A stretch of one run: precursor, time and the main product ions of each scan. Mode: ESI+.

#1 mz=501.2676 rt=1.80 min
mz,intensity
86.0935,23
88.0355,15
157.1323,46
173.0988,13
185.1215,31
203.1012,100
212.1035,14
213.0818,19
282.1121,17
283.0926,54
299.1371,16
300.1206,20
399.6895,13
403.1248,13

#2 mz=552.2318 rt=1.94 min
mz,intensity
86.0968,7
99.0531,6
136.0741,32
137.0786,7
151.0874,5
159.0785,8
187.0676,6
203.1016,100
204.1017,11
233.1248,7
305.1016,5
343.6811,6
366.1590,5
372.1710,6

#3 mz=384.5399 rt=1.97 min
mz,intensity
70.0647,14
101.0691,12
110.0712,100
155.0914,46
183.1469,19
207.1236,25
217.1156,25
235.1167,43
237.1249,18
249.0998,25
251.1262,12
259.1339,64
266.1237,74
363.1796,21

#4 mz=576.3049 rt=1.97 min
mz,intensity
70.0632,10
84.0444,10
110.0704,28
155.0915,13
217.1186,100
235.1166,44
249.0942,10
266.1231,38
314.1699,92
315.1602,17
363.1748,27
406.2253,10
419.7168,12
500.2286,9

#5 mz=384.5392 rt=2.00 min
mz,intensity
70.0655,27
84.0450,47
110.0713,100
155.0928,84
183.1496,38
207.1275,40
215.1422,28
235.1172,34
237.1205,44
248.1209,35
249.1024,39
259.1311,81
266.1286,59
363.1730,33

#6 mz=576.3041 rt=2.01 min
mz,intensity
110.0734,26
183.1512,26
217.1205,77
227.1029,60
235.1147,26
249.0965,30
266.1289,59
314.1734,73
315.1533,100
363.1767,65
405.7153,29
420.2187,23
428.2114,32
429.2128,29

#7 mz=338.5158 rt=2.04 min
mz,intensity
70.0641,20
84.0793,29
110.0715,100
120.0821,12
129.1003,19
130.0830,20
147.1101,14
182.1146,12
205.1004,12
217.1280,13
240.1312,12
244.1637,35
266.1595,20
323.1762,13

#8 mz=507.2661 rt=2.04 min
mz,intensity
110.0723,100
143.1181,23
209.0977,22
217.1346,21
223.1518,21
227.1092,90
228.1142,22
240.1346,29
244.1657,30
261.1219,18
391.2092,64
392.2049,23
419.2003,37
490.2366,26

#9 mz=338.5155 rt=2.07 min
mz,intensity
70.0654,39
84.0804,44
110.0695,100
120.0804,28
122.0701,21
127.0926,22
129.1033,23
147.1106,53
187.1207,19
217.1264,18
240.1257,19
244.1621,29
249.1296,35
251.1338,20

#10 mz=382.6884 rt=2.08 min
mz,intensity
70.0655,25
147.1139,35
167.0813,57
178.0502,59
181.0975,34
183.1469,28
195.0758,46
196.0593,59
215.1374,36
217.1332,40
226.1505,30
244.1633,100
264.1321,36
286.1729,47

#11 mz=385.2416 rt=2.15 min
mz,intensity
70.0669,39
84.0418,14
86.0910,15
110.0724,28
111.0760,14
127.0926,24
155.0894,19
215.1378,100
235.1151,20
255.1242,16
259.1337,34
266.1226,36
272.1532,30
363.1948,14

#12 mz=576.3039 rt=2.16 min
mz,intensity
110.0682,26
155.0884,23
183.1536,24
195.1087,32
217.1199,49
235.1150,37
238.1248,23
249.0960,26
266.1264,57
314.1723,100
315.1683,20
346.1580,20
363.1709,92
363.6847,29

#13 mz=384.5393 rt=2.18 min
mz,intensity
70.0662,12
84.0453,14
86.0947,13
102.0894,12
127.0869,19
155.0883,35
215.1382,100
249.0956,12
254.1618,11
259.1327,32
266.1228,36
272.1549,24
314.6595,18
363.1856,12

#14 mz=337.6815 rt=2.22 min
mz,intensity
70.0651,20
72.0820,19
84.0437,33
130.0490,44
136.0751,64
143.1170,58
147.0758,35
155.0780,16
171.1153,13
227.1026,35
233.1286,60
244.1291,100
245.1346,16
261.1215,17

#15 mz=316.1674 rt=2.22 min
mz,intensity
70.0684,13
112.0885,18
155.1158,10
156.1214,11
157.1072,10
183.1211,36
200.1478,14
213.0863,17
227.1131,17
229.1554,13
240.1357,10
255.1116,9
272.1329,100
273.1354,8

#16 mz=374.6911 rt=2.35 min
mz,intensity
84.0777,12
102.0551,7
129.1018,7
130.0871,16
140.0715,11
147.1110,46
167.0815,100
181.1267,7
185.0932,40
217.1312,28
226.1519,19
233.0950,24
244.1640,100
245.1629,20

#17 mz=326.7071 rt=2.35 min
mz,intensity
70.0625,26
86.0943,36
130.0445,22
147.0731,53
169.1305,47
170.1353,18
183.1468,36
185.1629,33
211.1371,18
213.1534,24
227.0972,38
244.1292,100
245.1301,42
282.2232,14

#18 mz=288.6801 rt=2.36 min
mz,intensity
70.0658,24
82.0532,6
86.0934,6
93.0450,9
95.0583,11
110.0716,100
111.0724,10
116.0739,8
178.1335,35
179.1334,10
223.1551,41
224.1559,10
234.1210,9
251.1451,9

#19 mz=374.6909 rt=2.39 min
mz,intensity
70.0676,9
84.0437,15
120.0803,19
122.0668,10
129.1025,20
130.0831,27
147.1115,41
167.0799,67
185.0880,33
217.1343,49
226.1501,14
233.0935,20
244.1639,100
353.1887,10

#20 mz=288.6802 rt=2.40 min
mz,intensity
70.0661,16
91.0515,5
93.0450,7
95.0631,5
110.0698,100
112.1132,5
116.0689,23
117.0733,8
144.0730,4
178.1317,49
179.1336,8
206.1320,5
223.1546,53
251.1479,15

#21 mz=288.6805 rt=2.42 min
mz,intensity
70.0659,5
86.0933,6
95.0577,5
96.0631,5
110.0713,100
116.0698,8
119.0609,4
121.0863,3
178.1317,57
179.1358,8
223.1552,48
224.1491,7
251.1513,17
252.1504,5

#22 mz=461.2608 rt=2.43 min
mz,intensity
70.0638,10
101.0681,8
157.0946,26
185.0912,8
205.1029,16
217.1299,11
223.1519,8
229.1533,100
230.1598,13
263.1342,11
267.0974,8
354.2314,8
358.6961,8
360.1946,17

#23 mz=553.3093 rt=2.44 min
mz,intensity
169.1307,14
183.1447,16
201.1154,12
211.1477,21
212.1056,23
229.1543,100
230.1107,76
231.1144,28
309.1516,15
325.1854,35
326.2104,56
343.1978,16
378.2094,13
543.4293,12

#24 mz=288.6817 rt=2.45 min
mz,intensity
70.0643,8
83.0590,3
86.0949,3
95.0597,9
110.0719,100
111.0719,5
116.0701,18
178.1339,46
179.1358,5
206.1253,8
223.1547,37
224.1568,6
251.1491,17
252.1546,3

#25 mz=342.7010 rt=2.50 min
mz,intensity
70.0618,24
86.0962,59
102.0508,8
110.0707,9
155.0828,7
183.1493,12
185.1657,14
197.1284,8
213.0851,19
215.1380,100
216.1462,22
230.1124,27
231.1183,7
243.1327,69

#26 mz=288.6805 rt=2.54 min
mz,intensity
70.0667,14
95.0566,8
108.0672,7
110.0720,100
111.0744,8
116.0698,14
120.0798,5
178.1312,43
181.1150,7
206.1300,19
207.1514,5
223.1510,61
227.1112,5
251.1497,19

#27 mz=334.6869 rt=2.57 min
mz,intensity
86.0947,21
98.0221,19
141.0993,43
156.1039,40
167.0819,66
184.1065,30
195.0803,22
201.1237,100
212.1035,40
229.1529,50
239.1391,17
263.1329,16
284.1580,12
309.1499,19

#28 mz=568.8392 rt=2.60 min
mz,intensity
198.1214,8
200.1702,4
213.0865,16
226.1183,38
227.1203,5
230.1122,100
231.1148,10
243.1347,4
339.2017,19
340.2006,5
371.2006,5
451.2223,4
468.2454,29
469.2452,8

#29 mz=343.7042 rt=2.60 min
mz,intensity
70.0634,29
98.0644,16
112.0878,30
113.0870,18
120.0784,14
127.0874,14
169.1064,91
186.1325,26
197.1022,88
214.1276,100
215.1376,21
229.1557,61
266.1568,17
311.1783,24

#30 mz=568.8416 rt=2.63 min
mz,intensity
70.0644,8
115.0872,8
129.0965,11
198.1235,8
213.0850,25
226.1176,60
227.1229,7
230.1124,100
231.1141,20
243.1340,8
339.2010,28
468.2460,44
469.2414,9
538.3754,7

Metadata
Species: Pseudomonas aeruginosa
Acquired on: microTOF LC
Study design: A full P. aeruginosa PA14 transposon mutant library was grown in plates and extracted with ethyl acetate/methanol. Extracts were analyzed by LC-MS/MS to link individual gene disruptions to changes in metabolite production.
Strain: PA14
Extract: ethyl acetate/methanol
Genotype: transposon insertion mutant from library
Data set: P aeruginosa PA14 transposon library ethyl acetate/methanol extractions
